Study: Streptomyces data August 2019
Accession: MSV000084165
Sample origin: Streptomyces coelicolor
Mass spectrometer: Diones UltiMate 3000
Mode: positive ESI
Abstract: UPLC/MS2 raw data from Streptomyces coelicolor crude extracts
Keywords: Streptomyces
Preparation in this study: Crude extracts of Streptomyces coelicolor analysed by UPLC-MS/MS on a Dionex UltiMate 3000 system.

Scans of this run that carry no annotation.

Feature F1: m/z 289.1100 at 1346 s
m/e|rel. int.
70.066|40
146.096|133
164.106|349
174.091|116
191.033|83
198.099|42
243.149|273
261.161|34
266.004|82
271.143|1000
283.013|79
284.015|121

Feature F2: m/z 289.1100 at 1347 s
m/e|rel. int.
146.095|34
164.106|323
174.091|134
191.034|40
198.099|33
243.148|249
265.000|39
266.006|106
271.143|1000
283.011|47
284.016|138

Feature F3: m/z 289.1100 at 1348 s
m/e|rel. int.
79.983|42
94.019|53
146.096|53
164.107|376
243.148|222
266.005|80
271.143|1000
283.011|50
284.014|204

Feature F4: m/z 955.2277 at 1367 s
m/e|rel. int.
217.049|399
235.060|36
259.059|365
283.059|32
301.069|1000

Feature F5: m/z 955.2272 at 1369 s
m/e|rel. int.
217.049|370
235.059|47
259.059|337
283.059|37
301.069|1000

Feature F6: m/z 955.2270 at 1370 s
m/e|rel. int.
217.049|334
235.060|33
259.059|332
301.069|1000

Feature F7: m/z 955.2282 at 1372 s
m/e|rel. int.
217.049|444
259.059|339
283.059|32
301.069|1000

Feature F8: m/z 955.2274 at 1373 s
m/e|rel. int.
217.049|362
235.060|31
259.059|346
283.059|30
301.070|1000

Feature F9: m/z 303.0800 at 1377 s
m/e|rel. int.
175.075|43
191.059|43
217.049|352
218.052|392
219.054|1000
245.033|39
261.064|155
285.065|100

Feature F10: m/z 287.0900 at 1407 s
m/e|rel. int.
128.107|1000
151.038|79
163.973|75
195.028|136
198.049|69
203.070|140
219.028|98
262.850|78
269.078|217

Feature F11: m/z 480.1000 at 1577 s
m/e|rel. int.
88.039|42
112.039|34
130.049|38
151.038|258
162.022|39
191.070|31
217.049|780
259.059|254
301.070|1000
303.032|141
331.026|774
333.041|926
374.068|335
416.076|31
420.073|767
462.085|95

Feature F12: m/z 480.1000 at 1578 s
m/e|rel. int.
88.040|32
130.049|45
151.038|277
162.021|46
191.070|34
217.049|757
230.011|41
259.059|361
301.070|986
303.032|122
319.083|36
331.026|744
333.041|1000
374.068|341
420.074|933
462.084|89

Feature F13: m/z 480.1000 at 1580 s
m/e|rel. int.
88.040|75
130.050|36
151.038|266
162.021|33
191.070|79
217.049|643
230.011|32
259.059|346
301.070|930
303.031|112
331.026|884
333.041|1000
374.067|350
416.082|31
420.073|871
462.084|75

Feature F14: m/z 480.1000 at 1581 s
m/e|rel. int.
88.040|39
130.049|57
151.039|237
217.049|696
259.059|267
301.070|886
303.032|137
319.081|37
331.026|769
333.042|1000
374.068|297
420.074|873
462.083|103

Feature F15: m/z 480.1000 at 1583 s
m/e|rel. int.
88.040|47
130.050|37
151.039|245
162.022|38
217.049|710
230.011|32
259.058|263
301.070|862
303.032|122
331.026|689
333.041|1000
374.067|347
416.080|48
420.074|854
462.082|97

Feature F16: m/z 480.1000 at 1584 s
m/e|rel. int.
112.039|38
130.050|38
151.039|302
162.022|39
191.071|36
217.049|657
259.059|357
301.069|860
303.032|126
309.198|36
314.031|47
331.025|828
333.042|1000
374.068|332
403.058|33
420.073|743
420.126|46

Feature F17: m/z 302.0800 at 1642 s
m/e|rel. int.
191.069|34
192.073|84
218.052|75
259.059|135
260.062|1000

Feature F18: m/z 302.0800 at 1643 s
m/e|rel. int.
191.069|37
192.073|81
217.049|31
218.052|88
259.059|171
260.062|1000

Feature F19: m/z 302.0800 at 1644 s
m/e|rel. int.
191.069|42
192.073|82
217.049|39
218.052|135
259.059|137
260.062|1000

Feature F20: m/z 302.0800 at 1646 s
m/e|rel. int.
191.069|38
192.073|89
217.049|68
218.052|199
259.059|153
260.062|1000

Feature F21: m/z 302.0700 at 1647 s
m/e|rel. int.
191.069|31
192.073|70
217.049|89
218.052|272
259.059|131
260.063|1000
302.073|207

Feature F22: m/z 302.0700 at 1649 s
m/e|rel. int.
192.073|54
217.049|123
218.052|356
259.059|151
260.063|1000
302.073|227

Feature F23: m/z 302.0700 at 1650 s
m/e|rel. int.
191.070|42
192.073|73
217.049|131
218.052|427
259.059|164
260.063|1000
284.062|32
302.073|234

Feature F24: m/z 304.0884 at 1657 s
m/e|rel. int.
68.998|58
111.008|625
112.011|286
175.075|470
176.078|1000
216.073|54
244.068|40
262.067|67
268.067|66
286.079|66
304.086|45

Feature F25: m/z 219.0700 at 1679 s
m/e|rel. int.
68.998|62
111.008|60
133.064|42
135.044|1000
196.009|40
201.054|101

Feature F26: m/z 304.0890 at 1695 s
m/e|rel. int.
68.998|67
111.008|668
112.011|285
175.075|495
176.078|1000
200.078|37
216.072|55
268.067|88
286.079|36

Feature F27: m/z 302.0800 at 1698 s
m/e|rel. int.
190.057|62
217.049|310
218.052|1000
244.033|50
260.062|156
284.063|79

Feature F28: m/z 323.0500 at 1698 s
m/e|rel. int.
58.983|13
86.061|172
134.027|63
189.115|23
190.122|59
205.889|15
217.085|22
224.804|15
245.079|68
281.041|331
305.041|19
323.051|1000

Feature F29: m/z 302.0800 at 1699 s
m/e|rel. int.
190.057|46
217.049|314
218.052|1000
244.032|34
260.062|167
284.063|85

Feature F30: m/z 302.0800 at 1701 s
m/e|rel. int.
190.057|51
217.049|342
218.052|1000
244.032|39
260.062|162
284.063|85

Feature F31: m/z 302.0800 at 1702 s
m/e|rel. int.
190.058|49
217.049|359
218.052|1000
244.030|39
260.062|144
284.062|81

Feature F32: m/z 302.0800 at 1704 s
m/e|rel. int.
190.057|48
217.049|315
218.052|1000
244.033|45
260.063|157
284.062|82

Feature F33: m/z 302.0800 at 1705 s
m/e|rel. int.
190.057|42
217.049|329
218.052|1000
244.031|40
260.063|125
284.061|77

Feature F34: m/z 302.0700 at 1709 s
m/e|rel. int.
190.057|55
217.049|373
218.052|1000
244.031|44
260.062|136
284.062|86
302.073|150

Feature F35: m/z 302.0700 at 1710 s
m/e|rel. int.
190.057|50
217.049|338
218.052|1000
244.031|44
260.062|132
284.063|78
302.073|131

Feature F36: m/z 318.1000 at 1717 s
m/e|rel. int.
189.054|32
217.049|1000
243.029|51
258.047|102
259.059|286
272.063|92
283.058|62
301.070|384

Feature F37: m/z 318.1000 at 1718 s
m/e|rel. int.
217.049|1000
230.052|38
243.028|37
258.047|102
259.059|323
272.062|76
283.059|62
301.069|469

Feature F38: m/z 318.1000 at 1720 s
m/e|rel. int.
189.052|34
217.049|1000
243.028|41
258.047|89
259.059|307
272.062|74
283.059|66
301.069|408

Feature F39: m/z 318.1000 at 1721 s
m/e|rel. int.
217.049|1000
230.052|34
243.027|42
258.047|147
259.059|313
272.062|96
283.059|71
301.069|425

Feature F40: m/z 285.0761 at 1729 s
m/e|rel. int.
83.084|46
86.097|227
173.059|53
188.037|108
189.953|60
201.054|378
202.058|468
203.060|1000
223.088|97
241.100|483
245.072|79

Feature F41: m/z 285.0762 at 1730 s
m/e|rel. int.
61.085|35
86.097|176
108.131|42
128.108|43
155.161|37
175.065|47
188.038|61
201.054|331
202.057|505
203.059|1000
208.242|39
229.037|53
241.099|305
245.071|69

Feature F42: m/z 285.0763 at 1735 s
m/e|rel. int.
77.959|32
175.066|54
180.094|34
201.054|424
202.057|444
203.059|1000
227.070|53
229.039|34
245.073|156
269.071|43

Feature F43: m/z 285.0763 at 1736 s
m/e|rel. int.
123.903|40
175.065|44
175.878|36
201.054|515
202.057|534
203.059|1000
227.069|73
229.038|55
241.099|63
245.075|168

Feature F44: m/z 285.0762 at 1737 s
m/e|rel. int.
57.974|31
86.097|44
142.115|34
174.062|52
201.054|281
202.057|389
203.060|1000
227.070|70
229.039|81
241.083|52
245.076|176
269.072|43

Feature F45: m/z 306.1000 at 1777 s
m/e|rel. int.
199.075|46
200.078|197
202.057|34
204.073|50
216.073|41
218.090|134
227.070|32
228.073|230
242.089|69
245.080|154
246.083|1000
260.099|52
264.082|32
288.094|152
306.105|126

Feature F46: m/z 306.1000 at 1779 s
m/e|rel. int.
199.075|40
200.078|151
204.073|43
216.073|32
217.087|36
218.090|116
227.070|31
228.073|186
242.089|70
245.080|142
246.083|1000
260.099|42
288.094|157
306.104|128

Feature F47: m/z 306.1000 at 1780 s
m/e|rel. int.
199.075|40
200.078|147
204.073|50
216.073|34
218.090|129
228.073|188
242.089|75
245.080|138
246.083|1000
260.099|48
288.094|152
306.104|124

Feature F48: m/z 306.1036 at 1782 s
m/e|rel. int.
199.075|33
200.078|131
204.073|45
216.073|31
217.086|33
218.090|130
228.073|181
242.088|72
245.080|160
246.083|1000
260.098|43
288.094|152
306.104|111

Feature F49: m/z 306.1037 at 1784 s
m/e|rel. int.
199.075|39
200.078|170
204.073|47
217.085|33
218.090|135
227.070|33
228.073|190
242.088|81
245.080|162
246.083|1000
260.099|45
288.094|151
306.104|116

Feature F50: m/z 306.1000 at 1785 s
m/e|rel. int.
199.075|42
200.078|192
204.073|48
216.073|32
217.086|33
218.090|134
227.070|38
228.073|195
242.088|76
245.080|150
246.083|1000
260.099|50
288.094|160
306.104|126

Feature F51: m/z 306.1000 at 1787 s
m/e|rel. int.
186.062|32
199.075|59
200.078|226
204.073|46
216.073|43
217.087|33
218.090|117
227.069|35
228.073|264
242.088|83
245.080|143
246.083|1000
260.099|41
288.094|174
306.104|118

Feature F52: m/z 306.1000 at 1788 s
m/e|rel. int.
186.062|48
199.075|58
200.078|286
204.073|55
216.073|34
218.090|105
227.069|60
228.073|313
242.089|60
245.080|154
246.083|1000
260.099|48
288.094|161
306.104|119

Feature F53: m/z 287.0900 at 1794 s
m/e|rel. int.
69.071|67
86.097|34
155.027|236
156.011|92
173.037|714
174.021|401
185.037|72
223.089|115
241.100|1000
287.092|55

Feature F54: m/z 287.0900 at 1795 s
m/e|rel. int.
69.071|62
86.097|32
155.027|196
156.010|75
173.037|677
174.021|392
185.037|60
223.089|109
227.070|42
241.100|1000
287.086|58

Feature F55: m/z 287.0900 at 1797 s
m/e|rel. int.
69.071|76
155.027|242
156.010|80
173.037|735
174.021|397
185.038|70
223.090|109
227.069|37
241.100|1000
269.095|49
287.089|78

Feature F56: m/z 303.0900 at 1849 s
m/e|rel. int.
136.075|126
138.018|43
175.075|42
187.074|111
215.070|1000
240.064|56
243.064|106
257.091|206
258.075|117
261.075|613
267.064|34
268.060|32
285.075|58
286.069|56
303.087|43

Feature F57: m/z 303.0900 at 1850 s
m/e|rel. int.
136.075|145
140.034|31
175.075|39
187.075|122
215.069|1000
222.055|56
240.065|57
243.064|98
257.091|266
258.075|213
261.075|575
268.059|35
285.075|77
286.070|84
303.087|61

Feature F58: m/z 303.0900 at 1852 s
m/e|rel. int.
136.075|268
138.018|49
140.033|37
175.075|51
187.075|109
215.069|1000
222.054|59
240.064|106
243.065|82
257.091|415
258.075|325
261.075|632
268.059|81
285.076|55
286.070|141
303.087|68

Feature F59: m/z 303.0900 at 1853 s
m/e|rel. int.
136.075|281
138.018|77
140.034|39
151.050|50
175.076|53
187.074|129
215.069|1000
222.055|80
240.064|181
243.064|82
257.091|486
258.075|472
261.075|631
268.060|100
285.075|63
285.121|48
286.070|229
303.086|58

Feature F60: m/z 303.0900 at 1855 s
m/e|rel. int.
136.075|401
138.018|130
140.034|59
151.050|67
187.074|133
215.069|1000
222.055|124
240.065|213
243.065|95
257.091|566
258.075|605
261.075|629
268.059|141
285.076|63
286.070|270
303.087|60
